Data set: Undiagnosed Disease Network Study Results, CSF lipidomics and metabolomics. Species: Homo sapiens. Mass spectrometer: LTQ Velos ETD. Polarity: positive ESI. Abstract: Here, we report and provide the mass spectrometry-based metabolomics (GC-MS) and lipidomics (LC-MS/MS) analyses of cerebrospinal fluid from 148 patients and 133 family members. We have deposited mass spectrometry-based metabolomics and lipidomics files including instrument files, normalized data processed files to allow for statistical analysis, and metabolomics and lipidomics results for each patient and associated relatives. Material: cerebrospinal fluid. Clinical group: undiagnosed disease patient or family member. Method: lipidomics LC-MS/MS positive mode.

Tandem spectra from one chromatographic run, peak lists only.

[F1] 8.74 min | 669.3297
m/z 181.026 ... 18%; 245.094 ... 8%; 283.109 ... 12%; 313.120 ... 30%; 369.182 ... 100%; 557.206 ... 55%; 613.268 ... 98%; 669.331 ... 45%.

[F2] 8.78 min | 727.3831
m/z 669.288 ... 100%; 671.189 ... 9%.

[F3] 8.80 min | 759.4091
m/z 227.067 ... 5%; 241.062 ... 12%; 245.093 ... 18%; 401.208 ... 100%; 404.879 ... 4%; 701.356 ... 15%.

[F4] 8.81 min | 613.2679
m/z 181.026 ... 7%; 189.031 ... 5%; 227.047 ... 6%; 245.094 ... 9%; 283.109 ... 14%; 313.120 ... 100%; 369.183 ... 30%; 501.144 ... 8%; 557.207 ... 79%; 613.269 ... 35%.

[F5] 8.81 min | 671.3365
m/z 181.026 ... 21%; 283.109 ... 8%; 284.113 ... 7%; 313.120 ... 20%; 314.123 ... 20%; 315.126 ... 8%; 369.182 ... 47%; 370.186 ... 74%; 371.188 ... 44%; 558.210 ... 37%; 559.212 ... 47%; 614.272 ... 56%; 615.275 ... 100%; 671.338 ... 59%.

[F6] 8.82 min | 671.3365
m/z 369.099 ... 5%; 370.107 ... 6%; 558.140 ... 7%; 613.462 ... 18%; 614.276 ... 100%; 615.122 ... 55%.

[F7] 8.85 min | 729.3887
m/z 335.232 ... 7%; 429.184 ... 9%; 433.276 ... 5%; 613.310 ... 4%; 614.335 ... 16%; 669.343 ... 17%; 670.360 ... 100%; 671.342 ... 11%; 699.280 ... 10%; 706.601 ... 7%; 711.719 ... 12%.

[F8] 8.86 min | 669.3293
m/z 181.026 ... 18%; 245.094 ... 8%; 283.109 ... 12%; 313.120 ... 31%; 369.182 ... 100%; 501.144 ... 4%; 557.206 ... 54%; 613.268 ... 91%; 669.331 ... 42%.

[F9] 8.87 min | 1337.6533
m/z 557.231 ... 13%; 613.184 ... 45%; 669.268 ... 100%.

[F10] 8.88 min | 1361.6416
m/z 691.316 ... 61%; 692.307 ... 100%; 693.290 ... 62%.

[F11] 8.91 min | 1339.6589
m/z 557.167 ... 9%; 558.222 ... 13%; 613.157 ... 33%; 614.160 ... 41%; 615.154 ... 22%; 669.234 ... 63%; 670.239 ... 100%; 671.249 ... 57%.

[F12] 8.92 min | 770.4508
m/z 449.413 ... 8%; 564.458 ... 11%; 607.173 ... 13%; 613.116 ... 12%; 634.398 ... 18%; 669.252 ... 100%; 671.400 ... 23%; 677.335 ... 8%; 684.780 ... 17%; 707.295 ... 54%; 710.267 ... 11%; 714.651 ... 9%; 727.224 ... 11%; 752.151 ... 36%.

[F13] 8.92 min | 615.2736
m/z 181.026 ... 14%; 283.109 ... 11%; 284.113 ... 10%; 313.120 ... 59%; 314.123 ... 75%; 315.125 ... 44%; 369.182 ... 20%; 370.186 ... 36%; 371.188 ... 22%; 503.150 ... 9%; 557.207 ... 7%; 558.210 ... 53%; 559.212 ... 100%; 615.275 ... 59%.

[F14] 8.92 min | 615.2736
m/z 313.079 ... 5%; 314.083 ... 5%; 369.161 ... 4%; 370.138 ... 8%; 557.288 ... 16%; 558.211 ... 100%; 559.120 ... 100%.

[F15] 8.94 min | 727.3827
m/z 373.305 ... 7%; 553.286 ... 8%; 669.278 ... 100%; 677.126 ... 6%; 683.488 ... 12%; 697.323 ... 8%; 710.532 ... 6%.

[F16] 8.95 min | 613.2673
m/z 181.026 ... 7%; 189.031 ... 5%; 227.047 ... 6%; 245.094 ... 9%; 283.109 ... 13%; 313.120 ... 100%; 369.182 ... 29%; 501.143 ... 8%; 557.206 ... 80%; 613.268 ... 35%.

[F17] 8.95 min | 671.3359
m/z 181.026 ... 17%; 283.109 ... 7%; 313.120 ... 17%; 314.123 ... 16%; 315.125 ... 8%; 369.182 ... 46%; 370.185 ... 65%; 371.188 ... 46%; 557.206 ... 6%; 558.210 ... 28%; 559.211 ... 46%; 614.272 ... 43%; 615.275 ... 100%; 671.338 ... 59%.

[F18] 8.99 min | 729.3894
m/z 485.180 ... 8%; 613.203 ... 5%; 614.371 ... 14%; 641.664 ... 5%; 656.408 ... 6%; 657.451 ... 8%; 669.296 ... 25%; 670.281 ... 100%; 671.275 ... 59%; 691.484 ... 7%; 699.403 ... 6%; 711.553 ... 10%; 712.486 ... 6%.

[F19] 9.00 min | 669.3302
m/z 181.026 ... 18%; 195.042 ... 4%; 245.094 ... 7%; 283.109 ... 13%; 313.120 ... 29%; 369.182 ... 100%; 501.143 ... 4%; 557.206 ... 55%; 613.268 ... 96%; 669.331 ... 40%.

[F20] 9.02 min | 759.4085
m/z 227.068 ... 17%; 241.063 ... 11%; 245.094 ... 17%; 363.170 ... 8%; 401.208 ... 100%; 575.345 ... 10%; 701.358 ... 14%.

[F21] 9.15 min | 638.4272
m/z 337.022 ... 5%; 353.187 ... 7%; 354.191 ... 6%; 393.087 ... 10%; 394.090 ... 8%; 525.178 ... 14%; 526.181 ... 34%; 581.240 ... 15%; 582.242 ... 100%.

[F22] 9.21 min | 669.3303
m/z 181.026 ... 23%; 189.031 ... 7%; 229.099 ... 10%; 245.094 ... 16%; 283.109 ... 13%; 313.120 ... 34%; 369.184 ... 100%; 385.214 ... 17%; 501.144 ... 4%; 557.206 ... 53%; 613.268 ... 73%; 669.331 ... 26%.

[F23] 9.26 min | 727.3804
m/z 229.099 ... 17%; 239.084 ... 5%; 245.094 ... 17%; 283.145 ... 7%; 285.161 ... 5%; 369.218 ... 100%; 385.213 ... 73%; 557.201 ... 6%; 613.265 ... 22%; 669.375 ... 48%.

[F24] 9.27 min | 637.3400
m/z 165.031 ... 13%; 241.062 ... 7%; 297.125 ... 11%; 353.188 ... 100%; 525.153 ... 4%; 525.222 ... 24%; 581.213 ... 8%; 581.284 ... 95%; 637.342 ... 100%.

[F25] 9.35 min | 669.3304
m/z 165.031 ... 7%; 181.026 ... 4%; 195.042 ... 100%; 245.094 ... 5%; 307.109 ... 5%; 313.120 ... 7%; 363.172 ... 15%; 369.185 ... 24%; 385.214 ... 8%; 501.143 ... 5%; 557.207 ... 55%; 613.269 ... 58%; 669.330 ... 18%.

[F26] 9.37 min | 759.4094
m/z 241.062 ... 9%; 245.093 ... 14%; 401.208 ... 100%; 701.355 ... 12%.

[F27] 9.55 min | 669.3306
m/z 181.026 ... 17%; 195.042 ... 10%; 245.094 ... 8%; 283.109 ... 11%; 313.120 ... 29%; 369.183 ... 100%; 501.143 ... 4%; 557.206 ... 59%; 613.268 ... 97%; 669.331 ... 46%.

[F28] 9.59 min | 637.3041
m/z 306.930 ... 8%; 337.011 ... 25%; 363.150 ... 5%; 393.050 ... 75%; 413.033 ... 9%; 449.228 ... 7%; 469.150 ... 19%; 525.182 ... 26%; 581.221 ... 100%.

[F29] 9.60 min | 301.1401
m/z 227.261 ... 4%; 240.202 ... 71%; 243.219 ... 3%; 245.055 ... 6%; 283.156 ... 4%; 284.174 ... 6%; 301.139 ... 100%.

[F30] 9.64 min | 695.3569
m/z 365.099 ... 12%; 457.113 ... 22%; 584.904 ... 6%; 610.783 ... 7%; 621.156 ... 49%; 635.330 ... 13%; 637.280 ... 30%; 639.455 ... 12%; 659.390 ... 12%; 665.729 ... 8%; 676.687 ... 13%; 677.343 ... 37%; 678.217 ... 16%; 695.355 ... 100%.

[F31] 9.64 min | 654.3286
m/z 329.097 ... 9%; 330.100 ... 7%; 409.063 ... 9%; 410.066 ... 8%; 541.157 ... 16%; 542.160 ... 45%; 597.219 ... 13%; 598.222 ... 100%; 637.305 ... 27%.

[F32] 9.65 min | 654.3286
m/z 542.064 ... 6%; 597.167 ... 10%; 598.125 ... 68%; 637.217 ... 100%.

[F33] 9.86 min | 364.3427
m/z 253.233 ... 6%; 254.259 ... 17%; 271.276 ... 22%; 272.269 ... 100%; 289.184 ... 7%; 290.259 ... 93%; 345.305 ... 20%; 346.271 ... 70%.

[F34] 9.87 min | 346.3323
m/z 95.071 ... 4%; 96.066 ... 5%; 97.064 ... 6%; 121.039 ... 10%; 135.012 ... 9%; 136.084 ... 5%; 149.101 ... 4%; 253.301 ... 10%; 254.303 ... 40%; 271.337 ... 23%; 272.314 ... 100%; 290.343 ... 21%; 328.346 ... 8%.

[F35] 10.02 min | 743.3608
m/z 311.266 ... 15%; 607.168 ... 14%; 613.298 ... 14%; 658.040 ... 69%; 658.973 ... 16%; 668.814 ... 19%; 681.593 ... 18%; 683.123 ... 28%; 684.406 ... 19%; 685.372 ... 37%; 707.573 ... 15%; 725.417 ... 63%; 726.338 ... 20%; 743.365 ... 100%.

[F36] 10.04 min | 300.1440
m/z 158.011 ... 6%; 168.066 ... 13%; 174.140 ... 9%; 175.190 ... 7%; 212.176 ... 6%; 216.050 ... 7%; 229.167 ... 10%; 240.043 ... 20%; 254.155 ... 12%; 262.178 ... 11%; 264.853 ... 13%; 282.183 ... 53%; 283.212 ... 100%; 283.883 ... 12%.

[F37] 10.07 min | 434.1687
m/z 237.017 ... 29%; 385.042 ... 100%; 416.407 ... 7%; 417.049 ... 23%.

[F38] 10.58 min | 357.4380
m/z 356.292 ... 3%; 356.349 ... 1%; 356.433 ... 11%; 357.147 ... 18%; 357.299 ... 3%; 357.349 ... 1%; 357.439 ... 100%.

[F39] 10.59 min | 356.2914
m/z 355.212 ... 1%; 355.311 ... 1%; 355.427 ... 4%; 356.076 ... 1%; 356.178 ... 1%; 356.216 ... 1%; 356.292 ... 100%; 356.352 ... 5%; 356.432 ... 52%.

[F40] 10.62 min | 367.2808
m/z 123.093 ... 6%; 137.135 ... 10%; 193.049 ... 10%; 279.212 ... 13%; 293.203 ... 6%; 305.270 ... 7%; 307.159 ... 29%; 308.191 ... 6%; 309.094 ... 15%; 311.184 ... 6%; 321.347 ... 14%; 331.350 ... 9%; 349.227 ... 100%; 350.195 ... 6%.

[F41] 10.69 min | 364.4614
m/z 193.096 ... 11%; 251.144 ... 10%; 277.230 ... 18%; 279.157 ... 13%; 290.276 ... 20%; 305.225 ... 10%; 307.222 ... 23%; 309.138 ... 18%; 319.215 ... 11%; 323.200 ... 15%; 328.152 ... 10%; 335.345 ... 11%; 346.155 ... 65%; 347.342 ... 100%.

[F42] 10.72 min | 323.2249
m/z 123.124 ... 9%; 193.116 ... 7%; 209.101 ... 14%; 223.202 ... 8%; 235.222 ... 20%; 262.238 ... 17%; 263.127 ... 24%; 265.302 ... 13%; 277.247 ... 9%; 281.302 ... 7%; 291.334 ... 11%; 295.320 ... 7%; 305.157 ... 100%; 306.263 ... 8%.

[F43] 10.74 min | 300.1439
m/z 109.060 ... 9%; 142.145 ... 11%; 170.129 ... 6%; 178.122 ... 5%; 186.056 ... 8%; 205.072 ... 6%; 211.923 ... 5%; 215.206 ... 9%; 223.931 ... 5%; 257.295 ... 8%; 264.144 ... 5%; 264.771 ... 6%; 268.057 ... 5%; 283.261 ... 100%.

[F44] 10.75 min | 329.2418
m/z 136.971 ... 14%; 183.109 ... 9%; 185.971 ... 8%; 187.048 ... 8%; 196.997 ... 12%; 252.953 ... 18%; 255.153 ... 37%; 268.184 ... 100%; 269.109 ... 14%; 273.096 ... 9%; 283.160 ... 11%; 293.312 ... 10%; 311.255 ... 53%; 312.196 ... 21%.

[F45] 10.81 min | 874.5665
m/z 575.442 ... 10%; 618.773 ... 11%; 732.528 ... 10%; 811.687 ... 8%; 812.782 ... 11%; 814.346 ... 22%; 816.406 ... 21%; 836.491 ... 7%; 838.675 ... 10%; 855.700 ... 16%; 856.603 ... 75%; 857.624 ... 17%; 865.633 ... 11%; 874.579 ... 100%.

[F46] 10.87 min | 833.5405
m/z 219.100 ... 10%; 542.145 ... 9%; 552.262 ... 13%; 598.302 ... 7%; 648.304 ... 15%; 686.365 ... 23%; 703.661 ... 12%; 704.357 ... 100%; 742.341 ... 12%; 760.327 ... 55%; 770.474 ... 34%; 815.373 ... 5%; 816.492 ... 12%.

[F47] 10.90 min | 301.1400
m/z 240.203 ... 66%; 241.068 ... 11%; 243.016 ... 3%; 245.177 ... 3%; 255.157 ... 6%; 301.138 ... 100%.

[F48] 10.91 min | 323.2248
m/z 179.103 ... 6%; 209.059 ... 18%; 221.115 ... 11%; 235.192 ... 15%; 239.126 ... 9%; 249.232 ... 12%; 261.229 ... 14%; 263.219 ... 28%; 265.188 ... 12%; 287.117 ... 7%; 291.297 ... 13%; 295.248 ... 7%; 305.161 ... 100%; 306.204 ... 10%.

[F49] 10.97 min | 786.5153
m/z 533.230 ... 40%; 568.318 ... 31%; 701.199 ... 100%; 702.273 ... 25%; 704.627 ... 31%; 705.504 ... 47%; 726.047 ... 44%; 728.303 ... 32%; 729.303 ... 31%; 730.524 ... 51%; 767.800 ... 32%; 768.608 ... 31%; 769.530 ... 42%; 786.510 ... 69%.

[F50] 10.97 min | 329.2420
m/z 98.984 ... 2%; 123.041 ... 1%; 137.057 ... 1%; 145.104 ... 4%; 151.835 ... 1%; 164.920 ... 1%; 183.063 ... 2%; 186.058 ... 6%; 197.079 ... 2%; 216.074 ... 1%; 226.886 ... 10%; 255.120 ... 4%; 268.263 ... 9%; 329.242 ... 100%.

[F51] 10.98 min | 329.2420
m/z 122.998 ... 9%; 137.040 ... 21%; 145.067 ... 12%; 181.035 ... 11%; 183.053 ... 11%; 197.116 ... 21%; 251.036 ... 8%; 253.019 ... 21%; 255.090 ... 54%; 268.188 ... 100%; 269.207 ... 17%; 271.153 ... 12%; 311.227 ... 48%; 312.296 ... 19%.

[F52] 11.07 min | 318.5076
m/z 108.106 ... 17%; 111.110 ... 100%; 112.049 ... 7%; 121.157 ... 8%; 122.142 ... 16%; 143.139 ... 14%; 144.089 ... 11%; 150.118 ... 5%; 159.181 ... 28%; 165.926 ... 5%; 233.211 ... 5%; 234.981 ... 7%; 258.256 ... 6%; 300.348 ... 15%.

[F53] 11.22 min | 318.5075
m/z 78.060 ... 10%; 95.131 ... 98%; 97.125 ... 12%; 99.014 ... 13%; 111.119 ... 100%; 126.121 ... 21%; 127.130 ... 50%; 137.104 ... 11%; 156.898 ... 10%; 159.202 ... 10%; 175.165 ... 16%; 191.128 ... 30%; 263.036 ... 13%; 276.077 ... 14%.

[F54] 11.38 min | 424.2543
m/z 294.048 ... 13%; 312.164 ... 9%; 338.993 ... 17%; 346.223 ... 8%; 363.952 ... 16%; 365.196 ... 16%; 366.166 ... 9%; 368.221 ... 13%; 380.154 ... 11%; 382.212 ... 7%; 383.133 ... 14%; 406.229 ... 86%; 407.204 ... 100%; 415.765 ... 8%.

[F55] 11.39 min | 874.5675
m/z 524.331 ... 33%; 552.396 ... 31%; 591.385 ... 20%; 742.292 ... 21%; 770.518 ... 58%; 789.242 ... 65%; 790.032 ... 37%; 799.841 ... 32%; 800.568 ... 100%; 811.402 ... 22%; 814.822 ... 41%; 843.212 ... 20%; 856.488 ... 53%; 857.518 ... 48%.

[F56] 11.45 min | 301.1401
m/z 170.880 ... 5%; 240.203 ... 100%; 283.257 ... 12%.

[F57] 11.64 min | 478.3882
m/z 212.900 ... 40%; 341.290 ... 8%; 364.955 ... 6%; 391.230 ... 59%; 404.228 ... 10%; 405.248 ... 100%; 415.145 ... 16%; 418.226 ... 16%; 419.234 ... 19%; 420.253 ... 13%; 442.259 ... 10%; 446.283 ... 10%; 460.273 ... 38%; 461.296 ... 34%.

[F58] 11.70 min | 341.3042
m/z 81.080 ... 22%; 83.068 ... 13%; 85.081 ... 9%; 95.051 ... 37%; 97.040 ... 34%; 109.064 ... 27%; 111.036 ... 17%; 123.050 ... 24%; 125.057 ... 5%; 137.032 ... 15%; 151.076 ... 7%; 249.214 ... 14%; 267.212 ... 46%; 285.252 ... 100%.

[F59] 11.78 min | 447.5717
m/z 104.033 ... 7%; 105.021 ... 5%; 127.981 ... 11%; 146.995 ... 100%; 148.067 ... 22%; 430.317 ... 7%.

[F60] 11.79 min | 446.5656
m/z 104.002 ... 9%; 105.042 ... 4%; 128.002 ... 9%; 147.011 ... 100%.

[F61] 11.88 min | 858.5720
m/z 643.589 ... 4%; 727.160 ... 4%; 727.964 ... 5%; 746.361 ... 7%; 773.843 ... 6%; 800.415 ... 4%; 801.491 ... 10%; 802.454 ... 100%; 818.970 ... 6%; 822.299 ... 12%; 827.209 ... 5%; 840.446 ... 7%.

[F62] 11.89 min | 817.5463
m/z 219.112 ... 10%; 220.110 ... 4%; 576.184 ... 53%; 577.206 ... 87%; 632.356 ... 51%; 633.266 ... 100%; 688.399 ... 5%; 689.315 ... 18%.

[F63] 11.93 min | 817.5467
m/z 219.191 ... 9%; 576.172 ... 97%; 632.163 ... 100%; 688.275 ... 16%.

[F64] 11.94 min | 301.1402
m/z 133.140 ... 10%; 135.063 ... 10%; 147.055 ... 10%; 149.079 ... 10%; 161.140 ... 29%; 175.097 ... 35%; 177.166 ... 10%; 189.084 ... 23%; 203.158 ... 20%; 205.230 ... 12%; 217.196 ... 11%; 219.196 ... 24%; 240.253 ... 100%; 245.161 ... 21%.

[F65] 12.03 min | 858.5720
m/z 507.202 ... 37%; 640.210 ... 26%; 723.061 ... 44%; 773.174 ... 100%; 774.029 ... 31%; 779.218 ... 24%; 798.348 ... 36%; 802.384 ... 56%; 814.579 ... 53%; 823.241 ... 30%; 826.406 ... 31%; 839.842 ... 40%; 840.605 ... 39%; 841.477 ... 40%.

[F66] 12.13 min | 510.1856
m/z 237.079 ... 100%; 238.080 ... 35%; 239.076 ... 75%.

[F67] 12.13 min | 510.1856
m/z 237.022 ... 14%; 238.084 ... 7%; 239.033 ... 14%; 461.039 ... 100%.

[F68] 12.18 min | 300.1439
m/z 98.131 ... 16%; 127.115 ... 9%; 146.178 ... 8%; 171.130 ... 7%; 181.092 ... 14%; 240.215 ... 14%; 245.220 ... 13%; 254.012 ... 14%; 256.113 ... 15%; 258.282 ... 27%; 265.324 ... 22%; 267.280 ... 10%; 282.258 ... 33%; 283.211 ... 100%.

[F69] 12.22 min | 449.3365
m/z 123.037 ... 7%; 146.988 ... 7%; 313.074 ... 6%; 363.930 ... 7%; 365.004 ... 9%; 367.117 ... 7%; 375.235 ... 8%; 389.354 ... 33%; 391.295 ... 8%; 413.309 ... 13%; 431.245 ... 100%; 432.237 ... 23%; 440.189 ... 9%; 440.896 ... 8%.

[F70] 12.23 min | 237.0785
m/z 104.062 ... 16%; 105.052 ... 9%; 109.033 ... 8%; 113.052 ... 5%; 123.055 ... 7%; 149.196 ... 5%; 177.140 ... 18%; 179.213 ... 16%; 191.120 ... 9%; 195.151 ... 7%; 201.241 ... 7%; 219.145 ... 100%.

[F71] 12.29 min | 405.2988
m/z 85.090 ... 32%; 99.054 ... 67%; 113.024 ... 14%; 127.064 ... 12%; 141.012 ... 64%; 148.923 ... 31%; 247.014 ... 100%; 261.048 ... 16%; 265.068 ... 30%; 275.061 ... 19%; 289.120 ... 37%; 307.104 ... 26%; 387.170 ... 16%; 405.297 ... 11%.

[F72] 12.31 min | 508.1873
m/z 237.001 ... 31%; 283.161 ... 7%; 371.993 ... 5%; 418.200 ... 4%; 422.931 ... 6%; 444.835 ... 4%; 447.903 ... 7%; 459.005 ... 100%; 489.324 ... 12%; 490.294 ... 27%; 491.250 ... 18%; 499.313 ... 5%.

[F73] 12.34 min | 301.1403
m/z 133.121 ... 4%; 175.061 ... 4%; 190.907 ... 3%; 240.187 ... 80%; 241.115 ... 5%; 245.124 ... 16%; 258.935 ... 6%; 283.313 ... 8%; 301.145 ... 100%.

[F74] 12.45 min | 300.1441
m/z 98.096 ... 5%; 200.207 ... 16%; 225.125 ... 7%; 226.109 ... 23%; 240.287 ... 20%; 244.230 ... 39%; 247.241 ... 12%; 254.287 ... 14%; 255.187 ... 12%; 265.332 ... 11%; 272.236 ... 14%; 282.257 ... 64%; 283.191 ... 100%; 284.007 ... 7%.

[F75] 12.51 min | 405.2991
m/z 85.064 ... 20%; 99.021 ... 50%; 113.016 ... 5%; 127.043 ... 6%; 141.019 ... 61%; 148.914 ... 39%; 247.025 ... 100%; 261.077 ... 11%; 265.041 ... 10%; 275.145 ... 8%; 289.026 ... 69%; 307.164 ... 12%; 387.266 ... 10%.

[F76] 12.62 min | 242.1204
m/z 97.099 ... 13%; 100.140 ... 17%; 123.946 ... 13%; 153.947 ... 24%; 168.185 ... 27%; 170.146 ... 10%; 181.970 ... 80%; 183.040 ... 17%; 195.137 ... 15%; 199.082 ... 10%; 200.219 ... 20%; 207.181 ... 56%; 224.155 ... 100%; 225.182 ... 87%.

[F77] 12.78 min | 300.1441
m/z 84.005 ... 12%; 106.032 ... 9%; 110.023 ... 11%; 152.038 ... 7%; 168.196 ... 14%; 183.089 ... 12%; 240.283 ... 17%; 244.031 ... 19%; 245.162 ... 8%; 258.995 ... 15%; 264.181 ... 16%; 273.712 ... 11%; 282.325 ... 100%; 283.216 ... 86%.

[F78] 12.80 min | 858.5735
m/z 565.221 ... 25%; 704.694 ... 25%; 722.868 ... 36%; 760.455 ... 27%; 761.144 ... 26%; 773.036 ... 100%; 773.770 ... 61%; 774.397 ... 37%; 795.406 ... 27%; 798.397 ... 73%; 799.400 ... 35%; 814.657 ... 43%; 840.457 ... 91%; 841.579 ... 45%.

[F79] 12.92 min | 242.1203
m/z 115.992 ... 10%; 141.116 ... 16%; 171.009 ... 10%; 173.151 ... 21%; 181.990 ... 70%; 182.921 ... 24%; 183.859 ... 16%; 185.153 ... 12%; 189.174 ... 13%; 198.058 ... 14%; 200.199 ... 27%; 213.990 ... 14%; 224.104 ... 100%; 225.025 ... 73%.

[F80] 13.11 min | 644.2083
m/z 223.148 ... 11%; 355.154 ... 16%; 357.110 ... 24%; 371.121 ... 19%; 372.150 ... 17%; 373.128 ... 36%; 447.176 ... 20%; 459.343 ... 10%; 578.994 ... 11%; 595.095 ... 100%; 609.153 ... 21%; 625.708 ... 15%; 626.716 ... 27%; 627.508 ... 22%.

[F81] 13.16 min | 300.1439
m/z 137.098 ... 15%; 150.138 ... 33%; 174.907 ... 12%; 176.150 ... 11%; 185.031 ... 11%; 206.771 ... 12%; 212.215 ... 14%; 226.105 ... 12%; 240.934 ... 23%; 254.235 ... 24%; 258.081 ... 17%; 265.323 ... 25%; 282.085 ... 100%; 283.209 ... 93%.

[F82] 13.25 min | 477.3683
m/z 255.136 ... 6%; 319.209 ... 6%; 343.251 ... 7%; 357.082 ... 9%; 389.255 ... 7%; 392.966 ... 6%; 403.119 ... 9%; 415.159 ... 8%; 417.294 ... 12%; 419.156 ... 15%; 441.288 ... 11%; 459.273 ... 100%; 460.170 ... 41%; 469.011 ... 8%.

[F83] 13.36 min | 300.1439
m/z 72.051 ... 9%; 118.979 ... 22%; 139.059 ... 10%; 143.063 ... 23%; 189.773 ... 12%; 197.020 ... 12%; 204.992 ... 21%; 215.054 ... 19%; 240.983 ... 41%; 242.092 ... 10%; 243.055 ... 16%; 265.149 ... 8%; 282.145 ... 98%; 283.090 ... 100%.

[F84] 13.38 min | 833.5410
m/z 354.984 ... 94%; 355.969 ... 93%; 428.988 ... 42%; 592.409 ... 42%; 648.022 ... 47%; 696.981 ... 42%; 748.122 ... 100%; 749.182 ... 74%; 773.125 ... 92%; 774.078 ... 50%; 777.587 ... 44%; 798.475 ... 48%; 815.474 ... 70%; 816.450 ... 90%.

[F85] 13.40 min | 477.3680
m/z 301.276 ... 7%; 329.130 ... 7%; 357.118 ... 18%; 390.354 ... 7%; 392.173 ... 11%; 392.977 ... 11%; 403.187 ... 20%; 417.126 ... 32%; 418.043 ... 7%; 419.172 ... 19%; 421.180 ... 9%; 445.368 ... 7%; 459.281 ... 100%; 460.225 ... 58%.

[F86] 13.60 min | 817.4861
m/z 282.978 ... 100%; 535.411 ... 35%; 557.416 ... 31%; 575.410 ... 5%.

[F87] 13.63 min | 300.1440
m/z 97.053 ... 11%; 114.018 ... 15%; 128.124 ... 7%; 168.123 ... 15%; 186.177 ... 12%; 206.754 ... 7%; 212.188 ... 7%; 218.116 ... 17%; 240.023 ... 28%; 241.779 ... 7%; 254.295 ... 37%; 282.181 ... 49%; 283.274 ... 100%; 291.883 ... 10%.

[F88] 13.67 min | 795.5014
m/z 417.292 ... 16%; 525.220 ... 19%; 535.544 ... 100%; 605.340 ... 17%; 665.398 ... 18%; 710.299 ... 26%; 711.202 ... 14%; 735.530 ... 27%; 737.569 ... 20%; 739.291 ... 23%; 763.732 ... 13%; 777.558 ... 42%; 778.522 ... 25%; 786.695 ... 16%.

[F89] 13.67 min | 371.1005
m/z 149.045 ... 7%; 266.999 ... 66%; 281.051 ... 14%; 285.010 ... 100%; 299.062 ... 7%; 355.070 ... 49%.

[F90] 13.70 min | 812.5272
m/z 517.409 ... 8%; 530.294 ... 7%; 552.430 ... 100%; 675.847 ... 7%; 677.014 ... 13%; 727.030 ... 12%; 728.058 ... 8%; 752.416 ... 15%; 753.657 ... 14%; 754.736 ... 8%; 769.619 ... 8%; 777.334 ... 9%; 794.635 ... 23%; 795.445 ... 14%.

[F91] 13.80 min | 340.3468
m/z 304.251 ... 5%; 305.235 ... 44%; 322.285 ... 11%; 323.262 ... 100%.
